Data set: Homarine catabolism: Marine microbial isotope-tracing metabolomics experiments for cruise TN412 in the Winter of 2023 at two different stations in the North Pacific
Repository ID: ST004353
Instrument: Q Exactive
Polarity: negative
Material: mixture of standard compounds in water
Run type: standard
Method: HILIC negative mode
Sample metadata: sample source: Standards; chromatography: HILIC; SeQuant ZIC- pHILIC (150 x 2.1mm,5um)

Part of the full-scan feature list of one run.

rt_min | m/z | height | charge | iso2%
0.28 | 178.073 | 8.0e4 | - | -
0.28 | 151.070 | 6.5e4 | - | -
0.30 | 160.062 | 2.4e5 | - | -
0.30 | 188.094 | 1.7e5 | - | -
0.30 | 223.074 | 8.5e4 | - | -
0.30 | 172.070 | 8.4e4 | - | -
0.30 | 164.065 | 8.3e4 | - | -
0.30 | 154.061 | 7.3e4 | - | -
0.30 | 264.101 | 6.0e4 | - | -
0.30 | 149.071 | 5.9e4 | - | -
0.31 | 135.067 | 3.2e5 | - | -
0.31 | 99.019 | 3.1e5 | - | -
0.31 | 202.073 | 2.7e5 | - | -
0.31 | 108.039 | 1.8e5 | - | -
0.31 | 169.051 | 1.2e5 | - | -
0.31 | 237.089 | 1.1e5 | - | -
0.31 | 164.057 | 8.9e4 | - | -
0.33 | 134.071 | 3.7e5 | - | -
0.33 | 200.094 | 2.3e5 | - | -
0.33 | 183.067 | 2.0e5 | - | -
0.33 | 95.060 | 1.6e5 | - | -
0.33 | 188.057 | 1.5e5 | - | -
0.33 | 230.105 | 1.3e5 | - | -
0.33 | 187.081 | 9.1e4 | - | -
0.33 | 195.067 | 8.6e4 | - | -
0.33 | 192.089 | 8.5e4 | - | -
0.33 | 64.005 | 7.3e4 | - | -
0.33 | 139.062 | 7.0e4 | - | -
0.33 | 267.100 | 5.7e4 | - | -
0.38 | 206.046 | 8.4e4 | - | -
0.39 | 93.033 | 3.5e5 | - | -
0.39 | 61.027 | 9.6e4 | - | -
0.44 | 119.024 | 1.9e5 | - | -
0.44 | 117.020 | 1.3e5 | - | -
0.44 | 103.029 | 9.6e4 | - | -
0.44 | 172.051 | 8.5e4 | - | -
0.44 | 135.038 | 7.7e4 | - | -
0.44 | 179.093 | 5.8e4 | - | -
0.45 | 162.959 | 1.4e5 | - | -
0.47 | 336.328 | 9.5e4 | - | -
0.47 | 203.057 | 5.9e4 | - | -
0.47 | 334.897 | 5.9e4 | - | -
0.47 | 115.014 | 5.6e4 | - | -
0.48 | 138.066 | 4.4e5 | - | -
0.48 | 224.094 | 7.7e4 | - | -
0.48 | 107.060 | 6.5e4 | - | -
0.48 | 331.000 | 5.6e4 | - | -
0.50 | 265.148 | 9.2e4 | - | -
0.50 | 134.054 | 8.7e4 | - | -
0.50 | 61.027 | 7.3e4 | - | -
0.51 | 188.939 | 1.6e5 | - | -
0.53 | 122.967 | 2.1e5 | - | -
0.53 | 325.185 | 1.9e5 | - | -
0.53 | 61.017 | 1.7e5 | - | -
0.55 | 61.017 | 3.7e5 | - | -
0.55 | 100.984 | 2.9e5 | - | -
0.61 | 242.176 | 1.9e5 | - | -
0.67 | 61.005 | 6.5e4 | - | -
0.68 | 61.001 | 3.3e5 | - | -
0.70 | 175.098 | 6.2e4 | - | -
0.71 | 166.957 | 8.3e4 | - | -
0.71 | 101.035 | 6.4e4 | - | -
0.71 | 326.188 | 5.9e4 | - | -
0.73 | 107.024 | 5.7e5 | - | -
0.73 | 90.009 | 5.7e5 | - | -
0.73 | 146.071 | 4.8e5 | - | -
0.73 | 144.056 | 4.6e5 | - | -
0.73 | 89.013 | 3.0e5 | - | -
0.73 | 158.046 | 2.2e5 | - | -
0.73 | 183.067 | 2.1e5 | - | -
0.73 | 185.083 | 2.1e5 | - | -
0.73 | 184.062 | 2.0e5 | - | -
0.73 | 142.040 | 1.7e5 | - | -
0.73 | 158.072 | 1.5e5 | - | -
0.73 | 228.932 | 1.1e5 | - | -
0.73 | 199.062 | 7.1e4 | - | -
0.73 | 149.071 | 6.6e4 | - | -
0.73 | 176.046 | 6.3e4 | - | -
0.74 | 121.040 | 3.7e5 | - | -
0.74 | 216.089 | 2.2e5 | - | -
0.74 | 210.078 | 2.0e5 | - | -
0.74 | 151.062 | 1.8e5 | - | -
0.74 | 213.074 | 1.6e5 | - | -
0.74 | 237.089 | 1.3e5 | - | -
0.74 | 141.001 | 9.7e4 | - | -
0.74 | 141.066 | 9.2e4 | - | -
0.74 | 93.028 | 8.9e4 | - | -
0.74 | 160.070 | 8.5e4 | - | -
0.74 | 108.032 | 7.9e4 | - | -
0.74 | 242.105 | 7.3e4 | - | -
0.74 | 207.088 | 6.9e4 | - | -
0.74 | 182.047 | 6.1e4 | - | -
0.76 | 61.017 | 2.4e5 | - | -
0.77 | 137.940 | 1.4e5 | - | -
0.79 | 80.011 | 1.2e5 | - | -
0.79 | 158.934 | 7.8e4 | - | -
0.80 | 146.054 | 1.3e5 | - | -
0.80 | 137.071 | 9.5e4 | - | -
0.80 | 61.004 | 6.7e4 | - | -
0.80 | 83.043 | 6.1e4 | - | -
